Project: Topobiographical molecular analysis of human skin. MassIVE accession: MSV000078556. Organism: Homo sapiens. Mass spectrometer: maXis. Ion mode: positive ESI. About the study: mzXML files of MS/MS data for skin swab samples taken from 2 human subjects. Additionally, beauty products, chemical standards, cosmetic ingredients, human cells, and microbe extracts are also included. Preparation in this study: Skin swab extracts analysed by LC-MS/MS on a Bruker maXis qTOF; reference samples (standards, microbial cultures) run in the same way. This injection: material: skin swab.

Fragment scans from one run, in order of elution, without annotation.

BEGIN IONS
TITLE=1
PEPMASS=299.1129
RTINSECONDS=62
257.246 999
177.089 381
239.236 182
163.073 160
183.101 142
259.245 142
173.145 127
275.257 127
201.174 109
258.250 109
END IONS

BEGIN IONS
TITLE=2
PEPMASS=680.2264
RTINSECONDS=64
365.132 999
337.103 496
366.140 182
338.110 97
128.001 58
151.064 58
271.978 58
353.190 58
177.086 55
202.079 55
END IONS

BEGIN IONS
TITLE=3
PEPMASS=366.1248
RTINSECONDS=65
132.079 999
188.066 922
205.096 820
243.100 820
205.128 743
347.299 692
138.033 666
259.136 666
119.066 640
206.098 640
END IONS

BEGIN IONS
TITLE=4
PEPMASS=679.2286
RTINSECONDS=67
365.134 999
337.104 705
366.137 414
338.103 139
339.111 65
650.470 60
173.126 54
517.103 54
146.058 52
334.071 52
END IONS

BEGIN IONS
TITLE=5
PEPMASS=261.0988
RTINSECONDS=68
132.100 999
245.067 617
151.110 471
113.058 427
131.051 359
158.977 359
215.026 359
209.151 303
225.013 303
259.094 292
END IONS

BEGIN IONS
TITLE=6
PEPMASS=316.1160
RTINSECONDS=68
149.058 999
177.089 534
105.033 428
217.083 112
150.060 98
178.086 89
197.124 77
243.204 72
279.106 63
106.035 60
END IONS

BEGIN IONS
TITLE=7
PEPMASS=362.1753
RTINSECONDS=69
163.073 999
105.032 320
164.077 176
146.058 57
205.093 53
165.078 40
106.036 38
207.060 33
91.053 31
132.084 31
END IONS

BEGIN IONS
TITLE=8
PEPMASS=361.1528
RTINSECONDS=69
163.074 999
105.032 346
164.077 142
106.036 59
271.172 28
218.083 26
141.015 25
160.120 25
135.075 24
257.095 24
END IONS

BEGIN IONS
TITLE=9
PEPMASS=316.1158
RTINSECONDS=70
149.058 999
177.089 408
105.032 261
150.059 215
178.091 116
292.211 53
159.103 50
268.035 50
183.091 48
195.033 48
END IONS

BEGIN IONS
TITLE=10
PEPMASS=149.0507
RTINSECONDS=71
105.032 999
106.035 396
147.103 270
109.043 207
114.063 207
128.019 198
112.044 180
132.002 180
96.034 171
119.062 153
END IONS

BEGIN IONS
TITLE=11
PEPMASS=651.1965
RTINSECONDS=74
337.102 999
338.105 230
339.104 151
578.130 90
366.135 87
456.311 83
200.032 79
354.083 79
305.129 75
549.668 75
END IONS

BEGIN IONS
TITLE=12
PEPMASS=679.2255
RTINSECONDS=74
365.132 999
337.101 470
366.138 297
338.104 120
220.081 71
235.027 55
367.140 53
383.149 53
239.129 51
360.842 51
END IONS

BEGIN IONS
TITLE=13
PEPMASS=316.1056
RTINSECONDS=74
149.059 999
177.089 847
105.032 386
150.061 209
219.106 68
279.034 68
271.158 65
288.005 62
295.083 62
106.038 60
END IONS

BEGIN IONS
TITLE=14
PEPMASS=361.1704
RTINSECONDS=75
163.074 999
105.033 243
164.077 125
106.036 50
205.090 25
250.092 24
321.108 23
165.078 20
END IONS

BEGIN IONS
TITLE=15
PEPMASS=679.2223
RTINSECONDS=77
337.104 999
365.133 948
366.137 208
338.110 108
344.154 81
337.152 69
387.249 59
617.242 51
633.219 51
243.093 49
END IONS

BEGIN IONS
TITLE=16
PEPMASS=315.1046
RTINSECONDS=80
149.057 999
105.032 418
177.089 391
150.060 175
106.036 102
178.093 99
279.199 85
313.091 82
192.071 79
237.132 76
END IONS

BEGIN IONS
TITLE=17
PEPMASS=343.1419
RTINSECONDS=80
163.074 999
105.032 654
106.039 251
164.076 105
183.097 78
295.202 76
221.116 70
262.076 70
120.081 62
151.072 62
END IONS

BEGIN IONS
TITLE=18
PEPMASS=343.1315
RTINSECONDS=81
163.074 999
105.032 606
164.077 181
183.097 132
327.079 114
341.170 83
106.038 78
181.079 75
209.151 65
298.868 65
END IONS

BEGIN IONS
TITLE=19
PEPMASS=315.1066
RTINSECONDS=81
149.058 999
177.089 644
105.032 497
150.062 230
163.074 114
313.137 102
149.091 82
173.132 77
106.038 74
116.068 60
END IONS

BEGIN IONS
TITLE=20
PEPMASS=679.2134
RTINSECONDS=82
365.134 999
337.102 278
366.137 215
338.107 205
521.126 52
164.081 46
414.028 46
516.028 46
336.058 44
344.158 44
END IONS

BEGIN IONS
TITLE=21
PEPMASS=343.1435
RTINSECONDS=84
163.074 999
105.032 248
164.077 113
183.096 86
341.174 49
269.156 42
106.035 37
182.164 37
227.058 36
140.042 34
END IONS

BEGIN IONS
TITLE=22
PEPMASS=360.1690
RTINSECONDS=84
163.073 999
105.031 239
164.077 161
106.035 80
306.172 24
169.999 24
178.098 24
149.019 23
165.080 23
256.076 23
END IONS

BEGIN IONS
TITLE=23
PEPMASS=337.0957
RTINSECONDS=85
321.102 999
295.029 583
259.056 541
314.038 520
193.980 500
235.972 500
197.004 479
253.009 479
109.030 458
136.039 458
END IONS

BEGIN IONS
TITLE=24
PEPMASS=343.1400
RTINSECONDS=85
163.074 999
105.032 493
183.099 121
164.076 83
184.104 77
106.036 72
283.073 60
323.069 55
247.245 53
165.073 51
END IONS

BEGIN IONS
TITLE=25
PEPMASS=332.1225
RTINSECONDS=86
149.059 999
105.032 349
150.061 187
106.034 47
214.109 39
202.087 38
214.021 36
201.079 35
121.099 33
151.037 33
END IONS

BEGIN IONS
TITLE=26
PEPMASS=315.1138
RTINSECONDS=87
149.058 999
177.089 355
105.032 307
150.062 66
208.077 66
205.180 56
178.095 54
214.144 51
227.022 51
123.041 49
END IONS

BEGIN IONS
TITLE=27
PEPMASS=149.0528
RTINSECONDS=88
105.032 999
131.998 164
118.044 141
106.035 136
112.957 108
119.047 103
107.094 98
112.989 98
113.961 98
END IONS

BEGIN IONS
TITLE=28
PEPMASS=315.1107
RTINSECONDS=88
149.058 999
177.088 567
105.032 405
150.059 199
120.066 83
96.080 76
106.036 76
295.124 76
249.056 73
299.250 73
END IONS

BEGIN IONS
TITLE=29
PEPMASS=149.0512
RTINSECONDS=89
105.032 999
106.036 439
132.002 317
107.083 215
111.966 215
116.971 205
92.955 196
END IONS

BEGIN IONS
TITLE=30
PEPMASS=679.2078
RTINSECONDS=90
365.132 999
337.102 821
338.107 275
366.137 236
367.144 118
228.000 89
339.112 80
183.115 74
291.090 65
489.154 65
END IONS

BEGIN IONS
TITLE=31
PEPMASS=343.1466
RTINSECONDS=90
163.073 999
105.032 329
341.179 106
156.077 96
341.275 56
111.040 54
314.207 54
183.096 52
292.935 52
189.169 48
END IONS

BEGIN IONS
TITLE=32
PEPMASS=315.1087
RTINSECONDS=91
149.058 999
177.089 399
105.032 376
150.062 170
277.170 85
155.106 68
136.120 65
137.091 65
157.080 65
217.080 65
END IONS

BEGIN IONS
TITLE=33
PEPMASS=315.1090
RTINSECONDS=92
149.058 999
105.032 722
177.090 540
150.060 196
297.060 126
121.099 76
295.120 76
245.037 73
272.149 70
138.026 67
END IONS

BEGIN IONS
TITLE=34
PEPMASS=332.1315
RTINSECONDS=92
149.058 999
105.033 209
150.059 146
250.190 43
116.035 40
150.991 40
156.063 37
269.166 37
225.079 35
243.232 35
END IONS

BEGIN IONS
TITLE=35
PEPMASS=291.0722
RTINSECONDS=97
139.038 999
123.043 798
165.050 165
188.066 140
119.047 125
136.077 110
147.042 103
163.037 101
161.057 96
166.056 88
END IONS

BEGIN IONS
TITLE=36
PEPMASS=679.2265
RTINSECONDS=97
365.132 999
337.102 550
338.106 190
366.138 178
163.074 95
339.103 85
367.142 78
240.098 71
363.001 68
398.004 64
END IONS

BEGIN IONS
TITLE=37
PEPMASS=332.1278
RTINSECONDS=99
149.059 999
105.033 375
150.061 136
106.040 98
153.048 54
300.176 47
212.071 45
179.070 42
121.084 40
212.871 38
END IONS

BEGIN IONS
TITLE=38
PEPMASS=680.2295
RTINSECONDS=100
365.133 999
337.105 608
338.105 190
366.140 179
367.143 136
339.100 78
414.202 54
533.190 54
200.066 51
235.015 49
END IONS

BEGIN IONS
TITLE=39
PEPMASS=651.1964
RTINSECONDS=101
337.103 999
338.108 425
365.124 128
425.112 84
504.115 84
366.140 74
149.060 71
583.429 71
244.051 67
322.165 67
END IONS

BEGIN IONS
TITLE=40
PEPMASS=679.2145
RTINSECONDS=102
365.132 999
337.102 739
366.138 296
338.106 98
163.071 91
367.139 87
339.108 80
406.173 51
632.804 49
432.118 47
END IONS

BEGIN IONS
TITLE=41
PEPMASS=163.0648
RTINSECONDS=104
105.032 999
123.080 197
161.094 149
123.044 142
124.046 100
106.035 97
125.989 90
131.044 90
133.016 90
143.070 86
END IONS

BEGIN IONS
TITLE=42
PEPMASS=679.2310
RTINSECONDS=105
365.134 999
337.102 478
366.138 281
338.104 110
149.055 82
207.086 62
321.124 55
520.690 55
205.091 53
107.038 50
END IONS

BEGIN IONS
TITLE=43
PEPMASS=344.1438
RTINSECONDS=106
163.074 999
105.031 456
164.077 123
106.038 82
224.019 51
283.903 51
211.068 47
327.087 47
342.213 47
117.068 43
END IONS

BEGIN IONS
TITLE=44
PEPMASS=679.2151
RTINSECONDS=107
365.135 999
337.102 392
366.136 256
367.146 141
105.033 83
540.811 66
662.539 57
111.055 55
338.105 55
163.074 47
END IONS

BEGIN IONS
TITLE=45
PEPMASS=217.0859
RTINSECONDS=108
183.101 999
144.079 585
165.089 410
184.105 350
181.084 192
105.032 188
167.103 171
179.004 141
197.013 128
99.043 115
END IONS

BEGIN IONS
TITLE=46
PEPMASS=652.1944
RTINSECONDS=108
337.103 999
338.107 146
339.102 126
355.289 86
581.697 80
258.072 74
407.043 69
204.966 63
154.053 60
123.043 57
END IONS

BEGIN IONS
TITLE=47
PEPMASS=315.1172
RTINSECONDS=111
149.057 999
105.032 554
177.090 456
150.060 121
106.038 93
221.059 73
245.009 70
306.850 70
203.063 68
244.083 68
END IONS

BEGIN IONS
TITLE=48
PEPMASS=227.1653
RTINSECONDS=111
100.111 999
209.163 655
225.109 421
149.057 393
207.100 240
163.072 169
183.028 169
101.115 158
123.080 158
146.029 153
END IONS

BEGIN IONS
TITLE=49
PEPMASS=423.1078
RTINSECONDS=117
291.084 999
139.038 360
223.095 302
123.043 261
140.039 165
165.052 151
225.106 144
292.085 137
124.045 110
414.003 100
END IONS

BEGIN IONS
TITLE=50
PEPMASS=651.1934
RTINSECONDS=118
337.103 999
338.107 221
339.107 105
291.086 75
147.042 66
365.135 64
233.086 56
340.116 54
225.115 52
424.121 52
END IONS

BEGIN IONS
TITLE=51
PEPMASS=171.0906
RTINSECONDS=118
141.053 999
169.047 796
109.029 392
109.065 303
142.054 291
107.083 253
126.031 240
169.081 221
95.048 202
151.034 202
END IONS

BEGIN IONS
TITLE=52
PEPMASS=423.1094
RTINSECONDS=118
291.085 999
123.043 304
139.037 301
223.090 211
292.090 145
161.061 104
225.107 101
179.070 90
361.741 87
153.051 84
END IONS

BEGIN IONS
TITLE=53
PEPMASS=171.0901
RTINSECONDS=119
169.048 999
141.054 789
142.058 385
126.029 286
109.061 261
95.049 205
109.103 192
125.097 186
111.010 174
109.033 168
END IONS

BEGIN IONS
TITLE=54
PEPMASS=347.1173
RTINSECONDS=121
185.079 999
125.057 271
139.039 250
153.055 198
186.084 113
154.060 87
110.034 76
203.032 64
237.061 64
111.044 62
END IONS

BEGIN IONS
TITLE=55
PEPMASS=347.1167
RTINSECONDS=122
185.079 999
153.053 223
186.083 125
110.036 111
125.059 90
163.039 87
154.058 83
165.050 79
95.011 70
139.077 63
END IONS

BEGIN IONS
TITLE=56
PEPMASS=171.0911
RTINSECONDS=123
169.047 999
141.053 890
109.031 217
155.106 187
152.105 169
125.096 156
151.037 152
126.030 143
142.056 143
125.057 117
END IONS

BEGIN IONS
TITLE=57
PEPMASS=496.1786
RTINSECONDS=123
185.079 999
347.131 249
153.054 231
154.061 220
227.091 195
337.103 110
493.238 110
348.137 103
148.064 96
244.089 92
END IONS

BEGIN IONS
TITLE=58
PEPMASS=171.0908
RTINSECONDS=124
141.053 999
169.048 845
126.030 246
109.101 235
139.039 230
109.027 224
151.037 171
112.042 144
142.059 144
123.079 139
END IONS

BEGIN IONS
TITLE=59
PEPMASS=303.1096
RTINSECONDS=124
137.058 999
285.276 244
138.062 213
122.035 205
225.089 166
241.080 106
129.105 99
235.060 99
235.094 99
152.062 96
END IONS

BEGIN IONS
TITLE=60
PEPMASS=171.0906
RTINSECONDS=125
169.048 999
141.054 790
109.029 611
151.015 462
138.040 432
141.085 417
105.068 388
155.041 388
113.059 373
156.105 373
END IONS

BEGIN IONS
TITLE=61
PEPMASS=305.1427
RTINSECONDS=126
137.058 999
138.063 181
113.057 117
273.118 92
129.099 75
274.106 67
193.083 59
303.280 54
198.099 46
104.028 43
END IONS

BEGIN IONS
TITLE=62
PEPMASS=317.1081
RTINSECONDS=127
149.057 999
177.088 667
209.079 480
263.090 348
105.032 321
281.102 313
197.079 279
171.097 273
194.057 206
251.088 187
END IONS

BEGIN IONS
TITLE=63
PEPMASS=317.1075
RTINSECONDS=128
149.057 999
197.077 343
209.079 278
105.034 230
177.090 230
227.088 214
194.055 207
263.089 184
171.098 168
281.100 147
END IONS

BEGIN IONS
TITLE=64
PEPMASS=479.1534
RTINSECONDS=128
185.079 999
227.089 569
281.101 537
209.078 333
228.090 308
251.092 286
153.052 283
149.061 223
299.111 223
263.090 214
END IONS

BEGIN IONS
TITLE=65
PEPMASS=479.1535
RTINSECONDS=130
185.081 999
281.098 945
227.091 617
209.082 374
299.112 366
311.110 343
153.054 324
154.059 301
317.124 274
167.069 259
END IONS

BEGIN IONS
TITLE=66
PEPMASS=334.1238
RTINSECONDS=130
149.059 999
105.032 413
188.068 206
137.059 188
167.066 155
205.097 134
159.093 93
332.166 93
118.064 79
150.063 76
END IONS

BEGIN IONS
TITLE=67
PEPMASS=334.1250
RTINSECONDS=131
149.057 999
105.032 244
137.055 221
150.062 183
205.091 162
188.070 160
167.068 156
189.070 86
118.065 80
123.037 63
END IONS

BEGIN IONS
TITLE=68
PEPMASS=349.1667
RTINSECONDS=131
185.078 999
186.080 240
211.073 193
125.059 181
153.052 163
127.040 139
110.033 120
154.060 108
139.037 99
253.084 94
END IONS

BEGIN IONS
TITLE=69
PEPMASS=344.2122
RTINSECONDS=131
163.073 999
105.033 611
327.197 344
133.083 257
185.082 200
164.077 196
214.118 120
153.052 116
211.073 107
221.139 97
END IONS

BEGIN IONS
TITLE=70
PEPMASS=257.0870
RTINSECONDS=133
163.074 999
105.033 742
163.146 692
165.090 524
193.136 445
164.078 405
117.090 386
135.114 386
239.121 376
109.101 366
END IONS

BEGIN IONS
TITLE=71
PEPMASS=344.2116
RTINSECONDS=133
163.073 999
185.080 418
327.200 294
105.033 271
187.105 213
133.084 130
170.056 116
164.078 101
246.142 101
125.057 99
END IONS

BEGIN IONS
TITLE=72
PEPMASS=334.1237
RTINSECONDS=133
149.058 999
105.031 353
150.061 266
188.066 239
167.069 183
118.062 100
205.094 100
146.056 97
189.070 90
288.093 83
END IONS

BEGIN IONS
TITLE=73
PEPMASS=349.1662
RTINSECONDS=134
185.078 999
211.072 390
187.106 222
125.059 189
170.053 180
251.103 168
293.116 168
253.084 164
154.058 159
275.104 159
END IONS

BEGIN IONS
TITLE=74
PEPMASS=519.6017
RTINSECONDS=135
514.286 999
257.100 913
261.112 826
299.203 673
110.069 652
134.045 652
299.175 652
227.092 630
135.048 608
364.723 587
END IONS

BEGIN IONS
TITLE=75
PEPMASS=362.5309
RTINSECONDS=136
163.074 999
105.032 334
343.151 193
143.116 153
164.077 151
171.110 108
129.100 66
106.034 51
249.087 50
183.097 45
END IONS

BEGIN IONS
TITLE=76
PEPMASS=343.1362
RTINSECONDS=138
163.074 999
105.032 487
164.077 243
106.034 195
341.189 87
327.078 83
152.060 69
116.068 62
127.033 62
212.089 60
END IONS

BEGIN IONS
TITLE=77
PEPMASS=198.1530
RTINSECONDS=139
184.154 999
101.094 368
192.821 244
167.129 237
181.083 218
172.159 148
187.140 134
125.107 127
193.155 124
188.140 115
END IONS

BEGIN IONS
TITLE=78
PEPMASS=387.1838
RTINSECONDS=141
207.136 999
371.225 984
177.110 395
133.085 304
372.230 304
179.135 228
189.123 228
208.138 228
327.196 201
187.099 194
END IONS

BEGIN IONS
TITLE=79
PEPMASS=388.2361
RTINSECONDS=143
371.226 999
207.138 597
372.228 364
133.085 320
177.110 214
265.162 200
327.198 181
163.109 161
113.057 123
119.083 118
END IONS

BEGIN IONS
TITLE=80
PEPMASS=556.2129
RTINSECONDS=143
347.144 999
550.622 332
348.147 139
251.066 123
337.107 113
393.163 113
129.069 106
365.137 106
167.076 100
386.135 93
END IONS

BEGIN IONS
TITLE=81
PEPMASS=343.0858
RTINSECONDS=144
163.074 999
105.032 778
181.046 245
164.078 222
167.067 121
341.152 109
179.004 86
156.165 81
326.110 81
184.155 69
END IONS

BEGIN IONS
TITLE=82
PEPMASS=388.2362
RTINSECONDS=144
371.226 999
133.084 387
221.138 319
372.230 260
177.112 216
327.197 151
283.172 124
388.241 93
201.120 74
265.158 61
END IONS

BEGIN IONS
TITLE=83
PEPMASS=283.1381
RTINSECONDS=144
281.132 999
163.145 538
266.143 448
275.270 436
269.107 359
136.120 346
169.119 346
212.065 346
164.107 333
245.227 333
END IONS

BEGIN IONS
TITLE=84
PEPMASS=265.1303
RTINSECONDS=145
193.083 999
187.109 578
249.110 578
247.129 563
111.042 481
158.072 443
189.090 421
201.125 360
217.124 308
103.051 300
END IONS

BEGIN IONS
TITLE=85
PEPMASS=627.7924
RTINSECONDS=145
283.149 999
265.144 837
411.713 547
253.092 520
412.217 513
365.130 466
221.079 331
284.154 331
480.215 311
439.752 304
END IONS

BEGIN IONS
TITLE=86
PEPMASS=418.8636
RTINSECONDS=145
412.877 999
221.076 514
413.211 447
253.092 442
106.049 408
110.070 399
383.864 384
352.156 365
384.199 336
334.149 283
END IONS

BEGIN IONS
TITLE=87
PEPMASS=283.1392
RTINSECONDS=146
281.131 999
265.139 481
203.066 333
135.113 303
251.078 266
238.997 252
171.082 215
227.070 207
111.112 200
208.100 200
END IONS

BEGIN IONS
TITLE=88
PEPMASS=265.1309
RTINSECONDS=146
193.083 999
247.129 623
211.111 536
111.043 456
159.079 434
173.133 420
189.090 398
175.076 391
229.118 384
115.048 318
END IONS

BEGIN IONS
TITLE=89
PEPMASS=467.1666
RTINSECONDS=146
239.083 999
433.251 934
120.081 902
465.328 902
123.043 805
163.069 773
390.197 773
266.144 741
281.136 741
387.074 741
END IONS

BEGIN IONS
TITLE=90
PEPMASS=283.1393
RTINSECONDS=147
251.082 999
281.135 879
265.138 613
266.145 455
260.097 354
273.081 234
117.070 196
204.053 196
265.104 196
154.018 190
END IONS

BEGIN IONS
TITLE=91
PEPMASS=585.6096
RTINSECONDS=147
129.100 999
159.110 936
253.091 768
110.071 642
217.081 642
186.122 610
490.741 494
480.220 484
504.263 452
283.145 410
END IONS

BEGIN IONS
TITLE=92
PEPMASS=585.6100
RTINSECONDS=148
129.101 999
187.104 636
283.146 636
365.131 560
267.157 500
159.112 484
574.017 484
214.112 469
353.208 469
337.104 454
END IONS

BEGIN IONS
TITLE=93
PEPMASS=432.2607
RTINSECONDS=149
415.251 999
133.084 606
416.255 389
177.112 378
221.136 253
327.198 198
417.254 136
371.225 118
265.164 114
283.172 114
END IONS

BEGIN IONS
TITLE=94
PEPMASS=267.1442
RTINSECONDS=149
265.139 999
265.107 849
251.139 749
194.049 674
105.050 650
246.199 650
215.047 624
249.115 624
265.253 624
109.101 599
END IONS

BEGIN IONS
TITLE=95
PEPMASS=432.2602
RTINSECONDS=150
415.252 999
177.110 213
416.256 188
133.084 182
417.261 67
221.136 65
327.200 55
175.094 54
178.114 48
265.165 46
END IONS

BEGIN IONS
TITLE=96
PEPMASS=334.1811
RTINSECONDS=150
149.058 999
160.132 430
105.032 423
150.060 205
247.161 115
288.150 96
316.190 96
281.176 93
147.073 88
152.059 86
END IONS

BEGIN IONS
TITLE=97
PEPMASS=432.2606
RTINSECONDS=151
415.252 999
133.084 323
177.110 276
416.256 214
371.226 93
178.116 80
221.137 63
265.161 57
327.200 52
417.259 43
END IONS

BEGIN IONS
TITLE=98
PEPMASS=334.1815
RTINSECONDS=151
149.058 999
105.032 606
150.061 215
160.130 113
253.019 70
106.033 68
171.048 68
287.090 68
119.049 65
151.033 65
END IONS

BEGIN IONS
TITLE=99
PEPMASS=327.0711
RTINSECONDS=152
175.035 999
123.041 476
285.279 446
147.041 410
176.044 333
309.070 309
286.280 244
177.052 238
119.050 232
226.177 220
END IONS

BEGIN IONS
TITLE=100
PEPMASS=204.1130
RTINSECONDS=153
158.116 999
202.180 316
144.108 109
173.061 96
125.098 86
160.060 86
171.100 86
95.049 80
132.102 77
163.143 77
END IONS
